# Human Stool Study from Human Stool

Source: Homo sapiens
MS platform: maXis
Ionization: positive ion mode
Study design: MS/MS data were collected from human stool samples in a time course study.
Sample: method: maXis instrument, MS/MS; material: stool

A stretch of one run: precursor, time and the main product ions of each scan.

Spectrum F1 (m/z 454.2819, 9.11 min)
strong (>30%): 313.265 314.269
medium (5-30%): 282.271 176.053 315.271 116.031 95.083 267.167 155.006 409.328 283.274 239.235 393.232 285.231 137.129 137.046 323.160 142.018 159.114
weak (<5%): 216.060 173.017 98.981 189.154 97.025 165.086 305.144 149.141 207.113 167.146 148.113 156.062 209.138 145.097 207.884 317.198 389.307

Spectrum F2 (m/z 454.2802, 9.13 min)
strong (>30%): 313.266
medium (5-30%): 314.267 109.098 155.007 282.271 130.045 137.043 135.110 315.264 133.096 123.111 176.052 159.111 323.157 165.090 252.072 207.168 285.241 370.238 234.209 135.080 390.327 95.083 129.063 146.093 174.092 239.229
weak (<5%): 111.082 191.174 359.244 132.964 134.007 149.127 142.077 161.134 150.976

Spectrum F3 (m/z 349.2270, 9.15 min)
strong (>30%): 349.225
medium (5-30%): 165.088 116.991 236.047 184.062 140.033 290.210 163.095 179.146 157.054 165.114 167.045 171.101 150.104 160.106 266.061 278.186 126.084 162.000 99.976 100.006 139.108 151.072 183.014 346.305 159.111 95.091 133.070 187.146 285.171 343.176 155.083 161.129 128.040 167.990 123.077

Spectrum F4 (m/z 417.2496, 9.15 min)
strong (>30%): 417.249
medium (5-30%): 145.058 357.227 149.126 237.212 106.052 121.097 161.129 349.234 311.181 135.082 316.223 315.219 243.130 163.069 169.103 271.203 123.077 266.239 267.106 128.100 217.181 235.147 93.067 152.090 238.225 132.095 161.101 116.031 251.171 313.198 318.082 151.008 256.108 282.152
weak (<5%): 111.120

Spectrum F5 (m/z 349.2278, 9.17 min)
strong (>30%): 349.227
medium (5-30%): 121.101 272.172 290.236 130.090 163.102 230.079 170.099 311.184 259.095 140.036 172.112 180.109 184.068 192.056 209.131 173.090 217.115 249.152 291.830 148.017 149.994 192.106 109.098 119.078 275.141 283.138 185.123 289.212 293.210 124.999 144.978 162.132 210.025 162.036 180.990

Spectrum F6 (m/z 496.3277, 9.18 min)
strong (>30%): 184.069
medium (5-30%): 496.325 104.106 124.997 185.073 313.266 165.086
weak (<5%): 478.323 258.102

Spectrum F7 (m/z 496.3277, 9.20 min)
strong (>30%): 184.069
medium (5-30%): 104.106 496.327 185.073 165.088 313.261 124.996 478.327 217.111 107.086 479.317 133.102 258.103
weak (<5%): 98.980 175.106 325.195 171.110 314.268 285.184 166.055 193.121 205.099 254.080 114.090 133.082 102.871 194.114 287.237

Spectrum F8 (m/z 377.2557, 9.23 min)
strong (>30%): 377.254 133.098
medium (5-30%): 217.185 317.234 163.072 193.118 375.214 197.132 183.115 281.219 311.182 149.128 157.017 278.242 219.139 109.043 170.937 114.945 121.096 211.139 163.019 166.969 172.124 147.110 316.217 175.140 245.226 149.090 159.079 260.209 357.273 331.196 98.971 108.078 150.913 189.120

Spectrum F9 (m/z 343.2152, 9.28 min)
strong (>30%): 343.216
medium (5-30%): 105.029 305.195 253.121 281.108 233.143 305.171 90.946 105.072 151.035 150.082 126.048 156.104 192.111 228.972 133.105 203.086 216.056 314.195 229.127 323.144 211.037 341.227 165.073 316.974 131.080 185.131 192.953 291.293 132.054 146.069 168.869 207.062 284.257 328.155 150.135

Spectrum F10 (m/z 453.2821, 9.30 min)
strong (>30%): 453.283 366.253 155.008
medium (5-30%): 313.263 367.255 173.023 145.098 343.272 435.265 306.144 150.145 66.899 123.074 327.270 181.078 436.274 323.058 375.682 149.039 153.013 343.231 392.271 131.080 225.104 139.045 253.032 416.251 424.770 154.986 270.045 323.160 133.102 166.132 158.038 166.061 187.035

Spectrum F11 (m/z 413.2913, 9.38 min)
strong (>30%): 313.209 355.213 145.059 149.093 397.299 151.145 327.174 135.113 337.200 163.146 119.082 261.220 301.246
medium (5-30%): 217.192 147.114 158.108 226.951 261.159 137.130 142.026 135.075 381.301 121.103 323.169 351.222 144.983 205.071 151.071 217.039 379.170 151.116 132.071 150.092 229.215 305.166 392.215

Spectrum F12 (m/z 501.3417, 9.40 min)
strong (>30%): 501.341
medium (5-30%): 499.365 165.047 178.082 337.264 194.999 224.084 345.216 184.062 459.270 142.953 385.711 322.109 203.066 179.027 498.321 475.990 104.110 245.937 271.985 245.224 313.146 240.121 120.088 325.130 341.951 231.063 454.369 482.150 250.078 221.117 225.119 355.162 410.101 136.079 142.113
